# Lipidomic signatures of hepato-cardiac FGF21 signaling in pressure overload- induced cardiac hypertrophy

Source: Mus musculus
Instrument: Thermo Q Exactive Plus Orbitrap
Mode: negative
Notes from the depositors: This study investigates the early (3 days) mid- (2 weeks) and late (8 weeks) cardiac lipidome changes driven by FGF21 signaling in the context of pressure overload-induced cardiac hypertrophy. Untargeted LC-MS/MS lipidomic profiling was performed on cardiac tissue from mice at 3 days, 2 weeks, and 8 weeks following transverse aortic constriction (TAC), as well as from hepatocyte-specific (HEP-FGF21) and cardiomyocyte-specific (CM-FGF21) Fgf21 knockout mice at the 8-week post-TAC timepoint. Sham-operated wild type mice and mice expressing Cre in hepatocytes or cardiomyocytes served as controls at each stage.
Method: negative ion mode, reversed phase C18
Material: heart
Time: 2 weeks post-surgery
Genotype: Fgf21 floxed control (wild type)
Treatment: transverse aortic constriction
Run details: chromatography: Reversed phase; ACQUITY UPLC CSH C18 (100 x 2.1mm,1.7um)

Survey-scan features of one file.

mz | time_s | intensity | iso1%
192.928 | 6 | 2.0e5 | -
212.910 | 8 | 2.3e5 | -
212.910 | 21 | 2.9e5 | -
220.887 | 25 | 1.4e5 | -
222.884 | 25 | 9.4e4 | -
198.874 | 25 | 8.5e4 | -
256.906 | 29 | 1.5e5 | -
163.896 | 31 | 1.6e5 | -
192.928 | 33 | 2.5e5 | -
183.004 | 33 | 1.7e5 | -
243.953 | 33 | 8.3e4 | -
173.044 | 33 | 8.3e4 | -
227.092 | 35 | 1.9e5 | -
159.065 | 35 | 1.7e5 | -
239.129 | 35 | 1.6e5 | -
454.927 | 35 | 1.5e5 | -
185.081 | 35 | 1.4e5 | -
187.977 | 35 | 1.4e5 | -
187.941 | 35 | 1.2e5 | -
262.910 | 35 | 1.0e5 | -
215.092 | 35 | 9.3e4 | -
217.013 | 35 | 8.5e4 | -
162.892 | 37 | 3.8e5 | -
206.972 | 37 | 3.6e5 | -
173.081 | 37 | 3.4e5 | -
171.946 | 37 | 3.4e5 | -
171.065 | 37 | 3.2e5 | -
178.977 | 37 | 3.0e5 | -
231.931 | 37 | 2.9e5 | -
187.097 | 37 | 2.9e5 | -
175.968 | 37 | 1.7e5 | -
242.176 | 37 | 1.1e5 | -
201.112 | 37 | 1.1e5 | -
202.939 | 37 | 1.0e5 | -
211.097 | 37 | 9.9e4 | -
202.928 | 37 | 7.4e4 | -
169.086 | 37 | 6.5e4 | -
306.910 | 39 | 2.8e5 | -
159.893 | 39 | 2.7e5 | -
500.920 | 39 | 2.5e5 | 49
160.891 | 39 | 2.5e5 | -
156.894 | 39 | 2.5e5 | -
204.940 | 39 | 1.9e5 | -
228.853 | 39 | 1.6e5 | -
309.905 | 39 | 1.5e5 | -
290.950 | 39 | 1.5e5 | -
288.937 | 39 | 1.3e5 | -
198.941 | 39 | 1.2e5 | -
263.917 | 39 | 1.2e5 | -
420.890 | 39 | 1.1e5 | -
158.892 | 39 | 1.1e5 | -
190.887 | 39 | 1.0e5 | -
188.887 | 39 | 8.9e4 | -
249.978 | 39 | 8.3e4 | -
308.905 | 39 | 8.2e4 | -
243.906 | 39 | 8.1e4 | -
184.889 | 39 | 7.9e4 | -
279.912 | 39 | 7.3e4 | -
200.939 | 39 | 6.7e4 | -
287.904 | 41 | 3.6e5 | 29
421.887 | 41 | 1.5e5 | -
164.894 | 41 | 1.5e5 | -
161.893 | 41 | 1.4e5 | -
216.853 | 41 | 1.0e5 | -
203.940 | 41 | 8.3e4 | -
422.887 | 41 | 8.0e4 | -
206.942 | 41 | 7.3e4 | -
229.861 | 42 | 1.9e5 | -
253.145 | 42 | 1.3e5 | -
201.940 | 42 | 1.1e5 | -
187.888 | 42 | 1.1e5 | -
209.154 | 42 | 8.4e4 | -
306.910 | 42 | 2.3e5 | -
173.117 | 42 | 6.7e4 | -
220.887 | 43 | 1.6e5 | -
513.944 | 43 | 1.6e5 | -
523.973 | 43 | 9.7e4 | -
407.157 | 44 | 4.0e5 | 24
260.899 | 44 | 1.8e5 | -
376.099 | 44 | 1.7e5 | -
392.094 | 44 | 1.2e5 | -
422.105 | 44 | 1.2e5 | -
214.050 | 44 | 9.8e4 | -
475.132 | 44 | 9.6e4 | -
222.884 | 44 | 9.3e4 | -
265.148 | 45 | 3.3e5 | 17
241.144 | 45 | 1.3e5 | -
421.156 | 45 | 1.2e5 | -
391.107 | 45 | 1.1e5 | -
409.097 | 45 | 9.9e4 | -
510.079 | 45 | 9.7e4 | -
485.104 | 45 | 8.5e4 | -
387.287 | 45 | 8.3e4 | -
361.152 | 45 | 8.1e4 | -
309.165 | 45 | 7.9e4 | -
295.155 | 45 | 7.5e4 | -
438.099 | 45 | 7.4e4 | -
368.058 | 45 | 7.2e4 | -
339.055 | 45 | 2.0e5 | -
396.100 | 45 | 8.1e4 | -
235.134 | 45 | 7.7e4 | -
423.886 | 45 | 7.3e4 | -
199.864 | 46 | 1.2e5 | -
243.196 | 47 | 7.5e4 | -
256.906 | 48 | 3.2e5 | -
194.081 | 48 | 2.1e5 | -
394.297 | 48 | 6.5e4 | -
311.164 | 48 | 2.0e5 | -
300.784 | 49 | 8.5e4 | -
225.186 | 49 | 6.4e4 | -
259.904 | 50 | 9.1e4 | -
388.156 | 50 | 6.5e4 | -
234.820 | 50 | 1.5e5 | -
208.097 | 50 | 7.8e4 | -
586.316 | 51 | 4.0e5 | 36
239.165 | 51 | 8.5e4 | -
555.273 | 52 | 7.7e4 | -
269.213 | 52 | 7.1e4 | -
161.912 | 52 | 1.3e5 | -
484.329 | 52 | 1.1e5 | -
295.228 | 52 | 1.1e5 | -
183.855 | 52 | 6.9e4 | -
293.176 | 53 | 4.1e5 | -
277.875 | 53 | 1.1e5 | -
507.273 | 53 | 9.9e4 | -
197.856 | 53 | 9.5e4 | -
202.858 | 53 | 7.8e4 | -
417.876 | 53 | 7.7e4 | 33
299.777 | 53 | 6.4e4 | -
401.881 | 54 | 2.1e5 | 40
219.832 | 54 | 1.6e5 | -
498.263 | 54 | 8.4e4 | -
562.316 | 54 | 3.1e5 | 30
483.312 | 54 | 2.1e5 | 30
761.260 | 54 | 1.2e5 | -
386.238 | 54 | 1.0e5 | -
726.311 | 55 | 1.9e5 | 53
324.898 | 55 | 1.5e5 | -
760.262 | 55 | 9.3e4 | -
216.845 | 55 | 9.0e4 | -
293.180 | 56 | 2.2e5 | 18
512.300 | 56 | 2.1e5 | 27
212.997 | 56 | 9.0e4 | -
247.170 | 56 | 8.0e4 | -
233.154 | 56 | 2.4e5 | 24
552.310 | 56 | 2.1e5 | 26
227.201 | 56 | 9.9e4 | -
177.902 | 56 | 8.5e4 | -
308.908 | 56 | 8.0e4 | -
638.259 | 57 | 9.2e4 | -
672.210 | 57 | 7.3e4 | -
640.326 | 58 | 1.4e5 | -
301.956 | 58 | 9.5e4 | -
460.329 | 58 | 9.1e4 | -
230.988 | 58 | 8.1e4 | -
331.003 | 58 | 7.3e4 | -
1131.665 | 58 | 6.5e4 | -
1043.612 | 59 | 1.4e5 | 61
241.181 | 59 | 1.1e5 | -
212.997 | 59 | 9.0e4 | -
624.205 | 59 | 6.6e4 | -
563.016 | 59 | 6.6e4 | -
702.311 | 59 | 6.6e4 | -
397.031 | 59 | 6.4e4 | -
271.228 | 60 | 1.3e5 | -
673.208 | 60 | 1.3e5 | 33
327.233 | 60 | 6.9e4 | -
369.036 | 60 | 6.6e4 | -
556.326 | 60 | 1.1e5 | -
253.217 | 60 | 7.2e4 | -
421.012 | 60 | 7.1e4 | -
289.012 | 60 | 7.0e4 | -
367.004 | 60 | 7.0e4 | -
671.036 | 60 | 6.8e4 | -
442.318 | 60 | 6.7e4 | -
528.310 | 60 | 6.6e4 | -
351.009 | 61 | 1.3e5 | -
650.283 | 61 | 1.1e5 | -
245.004 | 61 | 9.0e4 | -
319.228 | 61 | 9.0e4 | -
636.231 | 61 | 7.5e4 | -
401.006 | 61 | 7.3e4 | -
422.328 | 62 | 3.8e5 | -
678.311 | 62 | 2.9e5 | 36
713.260 | 62 | 2.8e5 | 31
712.262 | 62 | 2.1e5 | -
308.998 | 62 | 9.4e4 | -
492.334 | 62 | 7.9e4 | -
557.026 | 62 | 7.7e4 | -
554.302 | 62 | 7.2e4 | -
362.238 | 62 | 7.1e4 | -
463.023 | 62 | 6.9e4 | -
1083.665 | 62 | 2.5e5 | 56
332.827 | 62 | 1.5e5 | -
486.344 | 62 | 1.0e5 | -
694.290 | 62 | 8.6e4 | -
365.025 | 62 | 7.4e4 | -
284.997 | 62 | 6.5e4 | -
509.289 | 63 | 8.8e4 | -
303.233 | 63 | 7.7e4 | -
651.286 | 63 | 7.5e4 | -
526.295 | 63 | 2.8e5 | 34
504.301 | 63 | 1.7e5 | 23
297.244 | 63 | 1.3e5 | -
423.332 | 63 | 1.0e5 | -
488.305 | 63 | 9.2e4 | -
319.003 | 63 | 8.5e4 | -
387.027 | 63 | 8.4e4 | -
279.233 | 64 | 2.6e5 | 16
468.333 | 64 | 2.4e5 | 34
528.274 | 64 | 9.6e4 | -
388.253 | 64 | 8.4e4 | -
358.848 | 64 | 6.7e4 | -
485.328 | 65 | 3.3e5 | 34
514.320 | 66 | 1.1e5 | -
212.910 | 66 | 2.8e5 | -
250.145 | 66 | 2.2e5 | -
256.906 | 66 | 2.1e5 | -
249.150 | 66 | 1.0e5 | -
552.332 | 68 | 1.6e5 | 40
256.955 | 68 | 9.0e4 | -
242.906 | 68 | 7.3e4 | -
283.782 | 68 | 7.3e4 | -
197.856 | 68 | 8.8e4 | -
202.858 | 68 | 7.0e4 | -
349.817 | 68 | 6.6e4 | -
219.832 | 69 | 1.3e5 | -
401.881 | 70 | 1.8e5 | -
277.875 | 70 | 8.4e4 | -
502.295 | 70 | 8.4e4 | -
456.834 | 70 | 7.4e4 | -
202.856 | 71 | 3.4e5 | -
202.862 | 71 | 7.9e4 | -
359.846 | 71 | 1.1e5 | -
307.908 | 72 | 1.8e5 | -
321.211 | 72 | 1.0e5 | -
959.612 | 73 | 1.1e5 | -
212.997 | 73 | 7.3e4 | -
451.039 | 73 | 7.0e4 | -
253.010 | 73 | 6.7e4 | -
241.010 | 74 | 1.6e5 | -
557.321 | 74 | 1.5e5 | -
291.007 | 74 | 1.2e5 | -
162.997 | 74 | 1.2e5 | -
392.839 | 74 | 1.2e5 | -
209.004 | 74 | 1.1e5 | -
321.018 | 74 | 9.3e4 | -
353.025 | 74 | 9.1e4 | -
415.022 | 74 | 9.1e4 | -
419.033 | 74 | 8.9e4 | -
460.284 | 74 | 8.3e4 | -
437.024 | 74 | 8.3e4 | -
276.992 | 74 | 7.9e4 | -
427.021 | 74 | 7.4e4 | -
295.001 | 74 | 7.2e4 | -
599.034 | 74 | 7.0e4 | -
417.018 | 74 | 6.8e4 | -
385.011 | 74 | 6.7e4 | -
444.334 | 75 | 2.6e5 | -
189.007 | 75 | 1.5e5 | -
355.020 | 75 | 1.4e5 | -
194.988 | 75 | 1.2e5 | -
262.995 | 75 | 1.1e5 | -
339.009 | 75 | 1.1e5 | -
245.004 | 75 | 1.1e5 | -
197.002 | 75 | 1.0e5 | -
1138.586 | 75 | 1.0e5 | 48
519.027 | 75 | 9.2e4 | -
539.918 | 75 | 8.6e4 | -
231.008 | 75 | 8.5e4 | -
267.006 | 75 | 7.8e4 | -
1149.643 | 75 | 7.6e4 | -
323.885 | 75 | 7.6e4 | -
640.257 | 75 | 7.5e4 | -
529.031 | 75 | 7.5e4 | -
332.999 | 75 | 7.5e4 | -
269.005 | 75 | 7.3e4 | -
583.040 | 75 | 7.2e4 | -
481.013 | 75 | 6.5e4 | -
255.233 | 76 | 3.8e5 | -
608.319 | 76 | 2.7e5 | -
670.289 | 76 | 2.6e5 | 28
321.220 | 76 | 1.7e5 | -
200.997 | 76 | 1.6e5 | -
643.254 | 76 | 1.5e5 | 57
791.186 | 76 | 1.2e5 | -
469.030 | 76 | 1.0e5 | -
248.999 | 76 | 9.6e4 | -
624.353 | 76 | 9.2e4 | -
223.019 | 76 | 7.9e4 | -
307.002 | 76 | 7.9e4 | -
475.328 | 76 | 7.9e4 | -
403.022 | 76 | 7.2e4 | -
757.234 | 76 | 7.1e4 | -
187.941 | 76 | 6.9e4 | -
792.183 | 76 | 1.6e5 | 46
218.988 | 76 | 1.4e5 | -
298.996 | 76 | 8.8e4 | -
1184.594 | 76 | 8.2e4 | 108
592.293 | 76 | 8.0e4 | -
503.033 | 76 | 7.9e4 | -
509.025 | 76 | 7.6e4 | -
540.741 | 76 | 7.5e4 | -
399.010 | 76 | 7.5e4 | -
353.005 | 76 | 7.4e4 | -
543.028 | 76 | 7.4e4 | -
180.991 | 76 | 7.3e4 | -
391.841 | 76 | 7.3e4 | -
255.006 | 76 | 7.2e4 | -
188.092 | 76 | 6.9e4 | -
255.026 | 76 | 6.8e4 | -
513.019 | 76 | 6.7e4 | -
530.303 | 77 | 3.1e5 | 27
481.302 | 77 | 1.5e5 | -
281.006 | 77 | 9.4e4 | -
305.023 | 77 | 9.3e4 | -
186.998 | 77 | 9.1e4 | -
579.028 | 77 | 8.6e4 | -
511.040 | 77 | 8.1e4 | -
483.009 | 77 | 7.5e4 | -
303.007 | 77 | 7.5e4 | -
507.028 | 77 | 7.0e4 | -
1183.593 | 77 | 6.8e4 | -
491.033 | 77 | 6.8e4 | -
480.301 | 77 | 3.9e5 | 17
259.001 | 77 | 1.5e5 | -
273.017 | 77 | 1.4e5 | -
373.012 | 77 | 1.2e5 | -
482.316 | 77 | 1.1e5 | -
349.014 | 77 | 1.0e5 | -
594.282 | 77 | 9.3e4 | -
337.030 | 77 | 9.0e4 | -
264.991 | 77 | 8.5e4 | -
501.037 | 77 | 8.4e4 | -
601.031 | 77 | 7.8e4 | -
411.010 | 77 | 7.8e4 | -
256.236 | 77 | 7.5e4 | -
277.011 | 77 | 7.4e4 | -
222.884 | 77 | 6.9e4 | -
633.038 | 77 | 6.8e4 | -
467.014 | 77 | 6.6e4 | -
159.065 | 77 | 6.6e4 | -
192.928 | 78 | 2.4e5 | -
471.348 | 78 | 2.0e5 | 31
506.325 | 78 | 1.9e5 | 32
947.612 | 78 | 1.6e5 | 68
257.005 | 78 | 9.8e4 | -
479.034 | 78 | 9.6e4 | -
212.997 | 78 | 9.4e4 | -
405.018 | 78 | 9.1e4 | -
773.213 | 78 | 8.5e4 | -
601.208 | 78 | 8.5e4 | -
533.043 | 78 | 7.9e4 | -
625.050 | 78 | 7.4e4 | -
445.012 | 78 | 7.2e4 | -
569.024 | 78 | 7.2e4 | 120
399.027 | 78 | 7.1e4 | -
215.013 | 78 | 6.6e4 | -
221.004 | 78 | 6.5e4 | -
413.026 | 78 | 6.5e4 | -
341.858 | 79 | 3.1e5 | -
170.986 | 79 | 1.8e5 | -
152.996 | 79 | 1.2e5 | -
323.014 | 79 | 1.2e5 | -
226.994 | 79 | 1.2e5 | -
180.988 | 79 | 1.1e5 | -
465.018 | 79 | 8.3e4 | -
298.866 | 79 | 7.5e4 | -
423.008 | 79 | 7.3e4 | -
264.161 | 79 | 7.0e4 | -
391.003 | 79 | 6.5e4 | -
230.988 | 79 | 8.7e4 | -
497.025 | 79 | 8.6e4 | -
238.995 | 79 | 8.3e4 | -
431.016 | 79 | 7.8e4 | -
183.006 | 79 | 7.7e4 | -
282.252 | 79 | 7.6e4 | -
171.006 | 79 | 7.6e4 | -
228.993 | 79 | 7.1e4 | -
469.333 | 80 | 1.9e5 | 36
715.276 | 80 | 1.1e5 | -
314.861 | 80 | 1.0e5 | -
333.019 | 80 | 9.6e4 | -
205.009 | 80 | 9.0e4 | -
470.349 | 81 | 3.0e5 | -
433.012 | 81 | 9.8e4 | -
714.278 | 81 | 7.5e4 | -
281.249 | 81 | 2.5e5 | -
332.827 | 81 | 1.6e5 | -
381.196 | 81 | 6.7e4 | -
390.269 | 82 | 2.4e5 | -
584.358 | 83 | 1.9e5 | 24
229.861 | 83 | 1.2e5 | -
301.956 | 83 | 7.2e4 | -
215.845 | 84 | 3.2e5 | -
219.832 | 84 | 1.2e5 | -
287.904 | 84 | 2.2e5 | -
401.881 | 84 | 2.0e5 | -
450.360 | 85 | 1.4e5 | 36
524.336 | 86 | 3.0e5 | 27
